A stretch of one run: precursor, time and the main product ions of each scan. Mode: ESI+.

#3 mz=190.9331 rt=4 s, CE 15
107.0489:7 130.9130:6 131.9082:17 132.9049:100 133.8992:11 134.8933:33 135.0410:7 135.0459:12 138.8587:10 138.9648:15 152.0635:23 152.9015:21 162.1301:10 168.9260:8 170.9202:6 171.0878:8

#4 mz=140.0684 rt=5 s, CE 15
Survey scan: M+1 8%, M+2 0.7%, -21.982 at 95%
101.0343:100

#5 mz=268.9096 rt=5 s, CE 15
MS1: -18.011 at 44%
128.9116:25 150.9184:19 156.8898:41 173.8749:23 180.0957:22 185.8447:26 190.8590:27 191.8668:37 192.8576:23 195.8776:21 200.9296:20 204.2274:34 204.9076:19 210.8826:100 222.9151:23 230.8802:43 233.8619:26 260.8299:19

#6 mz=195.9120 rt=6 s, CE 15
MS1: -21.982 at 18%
108.0529:63 115.0557:100 116.9333:37 120.9424:67 120.9563:98 133.0416:46 133.9152:65 138.9505:51 138.9670:53 140.9506:53 140.9576:57 150.9129:74 167.8173:35 182.0964:37

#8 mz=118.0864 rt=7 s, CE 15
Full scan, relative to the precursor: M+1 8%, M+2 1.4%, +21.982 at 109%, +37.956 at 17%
110.9739:86 112.2030:100 115.0560:77 118.0860:64

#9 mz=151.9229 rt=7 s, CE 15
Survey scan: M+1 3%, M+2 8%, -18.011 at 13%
118.7247:100

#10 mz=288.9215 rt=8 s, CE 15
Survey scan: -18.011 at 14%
114.8771:45 119.0820:44 128.8739:77 132.9310:29 134.8960:72 172.8684:45 187.8574:45 202.0805:49 209.8752:100 210.8701:46 212.8765:80 213.8461:49 214.1575:45 229.8775:29 250.8396:40 253.8461:40 267.8536:31 269.7826:31

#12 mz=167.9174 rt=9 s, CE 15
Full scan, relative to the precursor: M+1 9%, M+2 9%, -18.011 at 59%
110.9561:39 112.9564:34 122.9543:100

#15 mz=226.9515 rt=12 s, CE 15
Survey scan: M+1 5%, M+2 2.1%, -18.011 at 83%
132.9037:75 133.0288:11 134.9008:26 143.9081:11 145.0985:17 145.9149:9 149.9076:100 150.9156:20 156.8911:27 161.8768:13 167.9160:28 170.9057:15 172.1166:22 185.8834:9 189.0793:9 193.9823:9 195.1040:9 208.9475:15

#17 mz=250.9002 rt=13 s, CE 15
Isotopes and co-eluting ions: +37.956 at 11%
109.9588:38 132.9074:78 133.9115:100 147.1165:47 148.9050:36 150.9155:32 151.9252:40 152.8756:72 165.1015:57 167.9183:40 168.0826:47 169.8603:43 183.9353:34 184.8764:40 190.9321:34 190.9503:34 214.9476:40 235.1220:74

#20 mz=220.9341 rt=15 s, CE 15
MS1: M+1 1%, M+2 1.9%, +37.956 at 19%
117.0452:91 127.8844:24 132.9030:95 133.9120:100 134.9008:33 147.9128:43 148.9130:22 150.8951:25 150.9156:63 151.9224:70 153.9092:27 156.8891:30 156.8965:26 165.9103:30 168.9298:25 187.9480:31 199.8707:31 204.8356:27

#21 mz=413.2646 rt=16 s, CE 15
188.9173:48 206.8739:41 247.7864:41 265.8090:62 283.7966:45 298.9669:40 305.7602:41 306.8435:53 311.8328:43 317.3084:90 322.0227:47 333.0128:83 339.8238:47 349.7606:64 354.7794:43 355.8093:45 375.7838:57 413.2667:100

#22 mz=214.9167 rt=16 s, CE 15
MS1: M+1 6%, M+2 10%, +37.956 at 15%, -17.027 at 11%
112.9240:25 112.9464:23 116.0605:26 128.0609:23 132.9046:100 133.9152:30 136.9073:31 140.9166:49 151.9220:31 152.8819:40 156.8873:26 165.0734:23 167.9175:28 170.9259:40 198.1152:74 201.0435:43 202.0754:45

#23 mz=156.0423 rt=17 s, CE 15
118.9199:100 128.9192:58 136.5635:45

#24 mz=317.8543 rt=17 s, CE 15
119.0366:41 146.0950:57 150.9156:43 173.8559:45 177.8279:59 185.8914:73 186.9039:41 190.8677:55 190.8814:57 196.8327:52 234.8646:57 237.1600:45 246.8265:55 252.8581:100 259.8318:61 259.8849:47 267.8727:53 284.7959:65

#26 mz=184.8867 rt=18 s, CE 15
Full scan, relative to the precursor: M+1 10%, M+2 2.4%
102.0488:58 104.9592:43 120.9568:36 128.9121:44 132.9018:100 133.9052:30 140.9685:35 149.9031:21 149.9099:34 150.9065:31 156.9639:22 163.9340:21 170.0776:44

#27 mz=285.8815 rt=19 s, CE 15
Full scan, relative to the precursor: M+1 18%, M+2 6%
128.8709:5 134.8968:7 159.0800:7 171.8665:10 177.8634:23 191.8573:5 192.8750:7 209.8741:100 210.8551:5 211.8646:8 212.8703:6 216.8460:7 224.9117:8 227.8865:30 234.9847:9 245.8934:12 250.9004:11 266.9969:6

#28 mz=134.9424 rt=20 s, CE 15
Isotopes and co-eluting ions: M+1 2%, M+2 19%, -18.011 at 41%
108.3182:46 119.0335:80 123.9624:100

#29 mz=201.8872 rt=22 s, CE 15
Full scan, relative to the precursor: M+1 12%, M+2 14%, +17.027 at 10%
104.9585:72 118.9470:44 132.9004:61 147.9051:62 149.9100:38 154.9812:51 157.9588:38 167.9151:51 169.9129:69 177.1010:100 185.9090:74 185.9266:46

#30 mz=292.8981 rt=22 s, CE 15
112.9014:38 129.8804:65 135.9320:53 162.0526:47 164.8973:52 170.1057:45 192.8879:40 196.8788:45 204.8298:100 209.8740:38 216.8578:48 216.9380:57 219.8245:47 227.8811:49 228.8864:71 231.8624:37 248.8771:37 255.8792:58

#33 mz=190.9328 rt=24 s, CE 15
103.0544:24 104.9558:20 107.0480:98 116.9312:16 132.9033:65 134.9422:38 142.9615:15 150.9148:100

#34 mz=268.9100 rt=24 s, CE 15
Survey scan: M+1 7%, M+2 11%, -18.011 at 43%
116.9124:27 132.1601:50 139.8621:93 152.9224:25 155.0636:56 160.9135:30 190.0543:26 196.8296:26 198.8708:30 206.9069:66 209.8712:69 210.8763:100 210.8816:73 212.8793:29 213.8505:44 228.8895:52 233.8553:50 254.9178:26

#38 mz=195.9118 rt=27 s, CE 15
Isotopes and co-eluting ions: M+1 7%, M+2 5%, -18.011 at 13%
118.9651:43 122.9464:48 132.9057:78 133.9117:78 135.0298:50 135.1014:71 138.9504:38 138.9654:100 141.8661:67 149.9051:95 167.9166:19 167.9209:48

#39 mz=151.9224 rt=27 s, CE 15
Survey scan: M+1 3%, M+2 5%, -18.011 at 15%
112.9580:94 124.1698:100

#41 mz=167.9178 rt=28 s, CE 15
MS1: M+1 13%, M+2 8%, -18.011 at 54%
104.9597:73 116.9310:95 118.9198:100 122.9551:58 138.1060:92

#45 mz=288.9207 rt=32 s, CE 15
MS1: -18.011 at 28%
128.8736:82 128.8971:44 129.8799:67 144.8639:57 165.9761:54 171.8586:100 172.8603:67 193.8673:82 196.8820:49 203.8660:50 210.8694:51 212.8692:74 215.0313:61 227.1187:69 227.8240:44 229.8695:92 248.8809:56 252.8962:44

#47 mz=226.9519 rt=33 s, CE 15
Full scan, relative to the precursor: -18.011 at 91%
132.9064:83 133.9102:12 134.9120:9 139.8697:9 142.0526:13 144.1336:15 147.9022:12 149.9058:100 150.1821:11 150.9133:37 156.8891:11 167.8724:31 167.9102:10 174.9032:38 182.9008:15 185.9280:23 186.9019:11 208.9467:37

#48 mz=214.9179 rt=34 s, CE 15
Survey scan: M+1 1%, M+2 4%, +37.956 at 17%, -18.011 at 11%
132.9038:31 140.8988:40 141.0283:33 149.9053:100 151.9160:42 154.9049:31 155.8624:60 200.9307:40 201.0465:31

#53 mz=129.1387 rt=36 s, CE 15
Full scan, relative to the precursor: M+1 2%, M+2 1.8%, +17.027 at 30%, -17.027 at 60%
112.1142:100

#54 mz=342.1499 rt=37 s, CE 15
132.0527:9 151.0451:18 177.0635:19 191.0713:15 191.0765:62 192.0816:9 193.0322:15 193.0391:9 207.0390:18 207.0508:100 209.0074:10 212.9916:8 250.9420:8 252.1510:9 261.1369:8 262.0592:10 266.0488:10 283.0772:19

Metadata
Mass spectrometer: Waters SYNAPT G2-S
